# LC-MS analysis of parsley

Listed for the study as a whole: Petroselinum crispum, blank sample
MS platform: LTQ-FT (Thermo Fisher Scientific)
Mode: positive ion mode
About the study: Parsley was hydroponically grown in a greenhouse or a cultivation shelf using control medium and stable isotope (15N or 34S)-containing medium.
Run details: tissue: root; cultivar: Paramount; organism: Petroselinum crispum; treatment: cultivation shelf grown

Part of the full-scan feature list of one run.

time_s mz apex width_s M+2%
308 196.0166 1.2e4 93 -
313 517.7169 1.2e4 111 -
313 843.1004 1.1e4 31 -
317 325.2100 1.2e4 251 -
332 253.0854 1.6e4 94 -
357 199.0290 1.3e4 168 -
365 199.9875 2.7e4 215 -
377 249.2056 1.4e4 239 -
377 614.3310 1.2e4 51 -
381 227.9824 2.1e4 235 -
385 391.2834 2.3e4 243 -
413 324.2064 4.9e4 259 -
413 614.3131 1.1e4 26 -
446 198.1849 1.6e4 251 -
528 436.3412 1.7e4 203 -
577 283.0257 8.1e4 58 -
582 509.9394 1.4e5 49 -
582 560.3212 1.3e5 25 -
582 624.9171 9.9e4 38 -
582 541.9367 6.9e4 43 -
586 400.9382 1.7e5 49 -
586 459.4644 1.2e5 47 -
586 847.0691 1.0e5 29 -
586 518.8360 6.6e4 26 -
590 395.9586 1.6e5 45 -
590 561.1948 1.4e5 30 -
590 568.9266 1.3e5 31 -
590 681.9104 1.2e5 45 -
590 460.4644 1.2e5 34 -
590 401.9386 1.1e5 50 -
590 397.9564 1.1e5 50 -
590 452.9490 1.1e5 54 -
590 511.9390 1.1e5 50 -
590 304.9694 8.3e4 29 -
590 328.9851 8.2e4 45 -
593 566.9303 1.7e5 42 -
593 612.8862 1.6e5 41 -
593 653.9130 1.6e5 34 -
593 709.9038 1.5e5 36 -
593 584.8909 1.5e5 24 -
593 719.8961 1.3e5 35 -
593 563.8322 1.1e5 29 -
593 596.9229 1.0e5 33 -
593 585.8830 9.7e4 20 -
593 329.9826 9.5e4 53 -
593 630.4374 7.7e4 27 -
597 710.9065 1.8e5 45 -
597 682.9083 1.4e5 38 -
597 583.8911 1.3e5 24 -
597 378.9955 1.1e5 54 -
597 595.9223 1.1e5 45 -
597 481.9442 9.5e4 41 -
602 673.2310 1.8e5 49 -
602 451.9499 1.6e5 53 -
602 610.5703 1.5e5 20 -
602 582.8922 1.4e5 45 -
602 748.6429 1.3e5 54 -
602 453.9495 1.2e5 34 -
602 565.9286 1.0e5 24 -
602 460.7487 9.7e4 29 -
602 194.0590 9.5e4 62 -
602 355.9801 8.3e4 27 -
602 516.9109 5.7e4 29 -
606 747.0903 1.6e5 58 -
606 612.6446 1.6e5 45 -
606 1122.3637 1.6e5 24 -
606 613.6919 1.3e5 49 -
606 518.4655 1.3e5 15 -
606 563.8372 1.3e5 29 -
606 675.7505 1.2e5 24 -
606 257.9775 1.1e5 15 -
606 351.0000 1.1e5 54 -
606 654.9227 1.0e5 33 -
606 458.9630 1.0e5 41 -
606 146.0296 1.0e5 50 -
606 164.0666 1.0e5 54 -
606 220.9812 9.3e4 20 -
606 510.9420 8.9e4 36 -
606 193.0619 7.5e4 24 -
630 324.2066 4.3e4 24 -
630 198.1852 1.2e4 19 -
653 792.5526 1.2e5 17 -
653 774.5778 1.1e5 20 -
653 690.6194 1.0e5 17 -
653 348.8163 7.8e4 20 -
653 776.5764 6.6e4 20 -
653 668.6883 6.3e4 21 -
653 562.9519 6.1e4 16 -
653 264.8557 6.1e4 20 -
653 674.6457 5.4e4 20 -
653 614.7416 5.3e4 24 -
653 758.6091 4.6e4 17 -
653 434.7761 4.1e4 17 -
653 350.8139 4.0e4 28 -
653 416.8059 3.5e4 20 -
657 638.6047 1.8e5 17 -
657 706.5916 1.6e5 17 -
657 382.7624 1.6e5 24 -
657 556.6414 1.6e5 20 -
657 454.7093 1.6e5 17 -
657 466.7236 1.5e5 28 -
657 522.6968 1.4e5 20 -
657 298.8011 1.4e5 21 -
657 708.5888 1.3e5 17 -
657 722.5644 1.3e5 17 -
657 516.7379 1.2e5 31 -
657 540.6676 1.1e5 17 -
657 434.7249 1.1e5 13 -
657 386.7211 9.8e4 17 -
657 348.7650 9.7e4 25 -
657 214.8405 7.8e4 20 -
657 258.8479 7.3e4 17 -
657 282.8275 3.6e4 20 -
662 550.6851 1.7e5 24 -
662 600.7013 1.6e5 28 -
662 784.5943 1.6e5 21 -
662 716.6101 1.6e5 24 -
662 718.6089 1.4e5 21 -
662 684.6624 1.4e5 31 -
662 768.6276 1.3e5 24 -
662 802.5674 9.6e4 27 -
662 602.6975 9.2e4 24 -
662 686.6590 9.2e4 21 -
662 770.6199 9.0e4 24 -
662 854.5939 8.0e4 23 -
662 584.7279 5.6e4 24 -
670 948.5631 1.6e5 13 -
670 444.7943 1.6e5 17 -
670 578.7704 1.4e5 10 -
670 1030.5151 1.2e5 13 -
670 258.8995 1.1e5 31 -
670 494.8084 1.0e5 14 -
670 360.8326 9.3e4 27 -
670 276.8710 9.1e4 31 -
670 542.8279 8.0e4 24 -
670 190.9118 6.4e4 23 -
673 964.5264 1.8e5 21 -
673 512.7829 1.2e5 21 -
673 546.7281 1.1e5 21 -
673 750.2075 1.1e5 23 -
673 428.8203 9.2e4 21 -
673 698.6752 8.8e4 17 -
676 562.0725 1.1e5 46 -
676 789.8312 1.0e5 18 -
680 634.6540 1.7e5 14 -
680 296.8129 1.6e5 11 -
680 702.6430 1.4e5 26 -
680 600.7076 1.4e5 14 -
680 786.6015 1.1e5 34 -
680 1046.4947 8.9e4 17 -
680 963.5187 6.7e4 37 -
684 964.8258 1.5e5 38 -
684 630.6878 1.5e5 21 -
684 462.7660 8.9e4 21 -
684 429.2405 5.3e4 54 -
701 612.6490 1.2e5 43 -
707 516.9738 1.7e5 35 -
707 171.0761 1.5e5 22 -
707 1214.5795 1.3e5 12 -
707 563.8357 1.2e5 31 -
707 610.5680 1.0e5 19 -
707 613.6941 8.5e4 21 -
709 675.7529 1.6e5 22 -
709 614.7418 1.6e5 21 -
709 560.3238 1.5e5 35 -
712 561.1967 1.7e5 35 -
712 959.6731 1.6e5 27 -
716 130.0497 1.0e5 21 -
719 747.0868 1.2e5 12 -
723 503.1698 1.4e5 12 -
725 489.1929 1.3e5 13 -
725 258.1093 6.8e4 11 -
736 389.1229 5.0e4 17 -
736 750.2027 4.8e4 23 -
739 281.0627 1.0e5 17 -
739 200.1127 7.7e4 14 -
739 562.0724 5.6e4 23 -
743 624.2328 1.7e5 13 -
743 362.1648 1.2e5 13 -
743 637.2306 8.0e4 13 -
743 725.2118 6.8e4 13 -
746 441.0997 1.4e5 13 -
746 487.1653 1.3e5 9 -
746 360.1494 1.1e5 13 -
746 603.1529 1.0e5 13 -
746 608.2391 4.7e4 13 -
749 681.2290 1.7e5 15 -
752 203.1499 9.3e4 12 -
755 1191.4341 1.8e4 18 -
759 1189.4317 1.0e5 18 -
759 695.2673 2.3e4 15 -
759 1043.3796 2.1e4 15 -
761 813.2467 2.3e4 12 -
761 198.1852 1.4e4 15 -
770 446.1860 9.3e4 12 -
770 725.2044 6.8e4 12 -
770 704.2757 6.1e4 25 -
770 1046.4039 4.6e4 33 -
773 342.1387 1.8e5 24 -
773 1279.4420 1.3e5 24 -
773 1369.9682 1.0e5 18 -
773 1199.9051 8.4e4 30 -
773 964.8207 8.0e4 50 -
773 967.4179 6.9e4 36 -
773 561.1961 6.9e4 35 -
773 677.0206 6.5e4 30 -
773 560.3208 5.1e4 15 -
773 847.0621 3.5e4 14 -
776 1117.3875 1.7e5 27 -
776 829.2817 1.5e5 18 -
776 426.1574 3.3e4 18 -
779 1108.8840 1.3e5 21 -
779 1189.9107 8.6e4 21 -
779 365.1048 8.4e4 21 -
779 307.1019 7.7e4 27 -
779 483.7237 3.6e4 36 -
781 1190.4074 1.2e5 24 -
781 516.9746 6.5e4 41 -
781 991.3364 5.5e4 18 -
781 518.4635 4.6e4 43 -
781 518.0907 3.4e4 33 -
784 684.2556 1.7e5 33 -
784 1009.3461 1.6e5 24 -
784 504.1905 1.5e5 24 -
784 506.1788 1.2e5 27 -
784 614.3166 1.1e5 29 -
784 800.3035 9.4e4 10 -
784 1027.8603 8.6e4 27 -
784 666.2459 8.6e4 21 -
784 1289.4568 5.2e4 21 -
784 259.0807 5.2e4 27 -
784 1371.4820 4.8e4 13 -
784 1270.4358 4.3e4 16 -
784 145.0494 4.3e4 24 -
784 1125.8705 3.7e4 24 -
784 1008.3505 3.6e4 18 -
784 849.3123 3.4e4 21 -
786 525.1209 1.3e5 24 -
786 1279.9434 9.6e4 24 -
786 363.0679 9.0e4 24 -
786 846.3071 7.5e4 21 -
786 1450.9950 5.7e4 10 -
786 416.1757 5.4e4 27 -
786 1382.1544 3.7e4 24 -
788 832.2956 8.0e4 50 -
788 1209.3628 4.8e4 14 -
788 204.0862 4.6e4 30 -
788 1206.9268 3.3e4 16 -
791 547.2334 1.1e5 12 -
791 1407.4307 9.0e4 33 -
791 503.2089 5.2e4 14 -
794 1066.3149 1.2e5 36 -
794 1047.2886 9.8e4 22 -
794 1386.4977 7.9e4 33 -
794 883.2470 5.4e4 28 -
797 885.2456 1.5e5 24 -
797 1227.3655 1.4e5 17 -
797 1026.3706 1.2e5 21 -
797 1207.4322 1.0e5 19 -
797 712.1973 5.4e4 31 -
797 1225.3653 2.3e4 14 -
800 651.2442 1.3e5 20 -
800 523.2161 7.7e4 17 -
800 831.3074 6.8e4 28 -
800 607.1669 5.6e4 16 -
800 490.2117 3.3e4 28 -
800 785.2179 2.7e4 16 -
800 183.0860 2.3e4 32 -
800 446.1856 1.8e4 22 -
803 707.2235 7.7e4 31 -
805 1067.3142 6.4e4 36 -
805 476.1601 4.5e4 25 -
805 834.3074 4.3e4 23 -
805 855.2331 3.9e4 10 -
805 875.2738 2.8e4 22 -
805 1049.3485 2.4e4 20 -
805 691.2387 2.1e4 22 -
808 783.2148 1.6e5 38 -
808 738.1483 5.7e4 28 -
808 404.1769 3.6e4 14 -
808 1388.5203 2.1e4 11 -
808 696.2238 2.0e4 17 -
810 883.7592 3.8e4 31 -
810 441.1000 3.7e4 45 -
810 541.1408 3.6e4 28 -
810 1054.8156 3.1e4 25 -
810 726.1979 2.7e4 34 -
810 475.1763 2.6e4 29 -
816 272.0872 1.3e5 13 -
816 189.0392 5.5e4 25 -
816 614.2021 5.0e4 13 -
816 605.1313 4.7e4 15 -
816 471.0933 3.2e4 16 -
816 225.0600 3.0e4 23 -
816 207.0497 2.9e4 16 -
816 270.1185 2.4e4 26 -
816 603.0842 2.3e4 15 -
819 487.0686 1.6e5 18 -
819 242.0869 1.2e5 25 -
819 305.1704 9.5e4 26 -
819 513.1205 3.5e4 21 -
823 147.0762 1.6e4 23 -
835 517.7176 1.4e5 20 -
835 607.2057 1.3e5 19 -
835 964.8247 1.3e5 15 -
835 516.9742 1.2e5 15 -
835 562.0742 1.2e5 15 -
835 962.2527 1.1e5 20 -
835 659.1421 1.1e5 15 -
835 646.1770 1.1e5 34 -
835 519.2121 9.9e4 20 -
835 614.7415 9.8e4 20 -
835 384.1484 9.6e4 15 -
835 1120.6203 8.8e4 22 -
835 562.9528 8.6e4 20 -
835 677.0249 8.4e4 24 -
835 1124.1252 7.9e4 28 -
835 967.4121 6.6e4 28 -
835 563.8304 6.3e4 28 -
835 675.7454 6.0e4 42 -
839 385.1336 1.6e5 20 -
839 518.8372 3.0e4 23 -
842 744.2749 1.1e5 11 -
842 251.0698 6.2e4 19 -
846 627.1159 6.3e4 16 -
846 300.1183 2.9e4 16 -
846 531.0664 2.3e4 33 -
850 322.1126 1.5e5 19 -
850 388.1805 8.1e4 48 -
850 409.1102 6.7e4 27 -
850 592.2071 6.7e4 15 -
850 613.1353 5.7e4 15 -
850 371.1557 1.3e4 30 -
854 237.0601 1.5e5 20 -
854 222.0605 1.3e5 19 -
854 242.9898 1.1e5 19 -
854 447.0164 5.7e4 15 -
854 187.0233 3.9e4 15 -
854 927.2190 3.6e4 15 -
854 906.2906 3.0e4 15 -
854 751.2241 2.7e4 22 -
858 344.0905 6.7e4 31 -
858 730.2974 3.1e4 38 -
861 201.0027 1.6e5 21 -
865 354.0846 6.4e4 14 -
865 597.0357 3.9e4 20 -
865 783.2136 1.4e4 17 -
868 723.1930 8.3e4 32 -
868 596.0292 3.5e4 27 -
868 387.9342 1.7e4 17 -
871 520.2030 5.3e4 18 -
871 834.2861 3.4e4 18 -
871 374.1113 2.1e4 22 -
871 654.2265 1.7e4 18 -
874 702.2641 1.2e5 40 -
874 355.1528 3.0e4 14 -
874 707.2197 1.6e4 15 -
877 382.0821 5.5e4 44 -
877 150.0581 5.3e4 28 -
877 241.1543 5.2e4 36 -
877 915.2186 4.8e4 15 -
877 540.3356 3.8e4 25 -
877 557.1215 2.5e4 71 -
877 358.1521 1.8e4 18 -
879 573.1052 1.4e5 60 -
879 601.1368 3.5e4 49 -
879 765.1326 2.9e4 64 -
883 589.0683 6.7e4 73 -
883 751.1351 6.6e4 57 -
883 580.2076 4.7e4 46 -
883 894.2888 3.7e4 23 -
883 962.2440 2.7e4 90 -
883 518.4629 2.5e4 67 -
883 704.2153 2.2e4 34 -
886 342.0846 1.4e5 23 -
886 615.0365 5.2e4 44 -
886 561.1970 2.3e4 74 -
886 749.1422 1.8e4 44 -
890 286.1525 2.6e4 22 -
890 407.0211 2.5e4 42 -
890 747.0880 2.5e4 46 -
890 382.1648 2.4e4 22 -
894 437.9715 1.3e5 48 -
894 599.0568 9.2e4 35 71
894 385.0602 5.3e4 25 -
894 594.1143 1.9e4 25 -
897 631.0066 1.2e5 32 14
897 193.0340 9.8e4 28 -
897 786.1403 6.4e4 22 -
897 807.0703 5.9e4 32 -
897 791.0821 4.4e4 25 -
897 823.0405 3.6e4 18 -
897 322.0760 3.1e4 21 -
897 215.0161 2.9e4 41 -
897 234.0605 2.8e4 21 -
897 355.0866 2.8e4 28 -
897 412.0674 2.7e4 37 -
897 630.0020 2.0e4 25 -
897 460.7395 1.8e4 37 -
897 780.0982 1.7e4 38 -
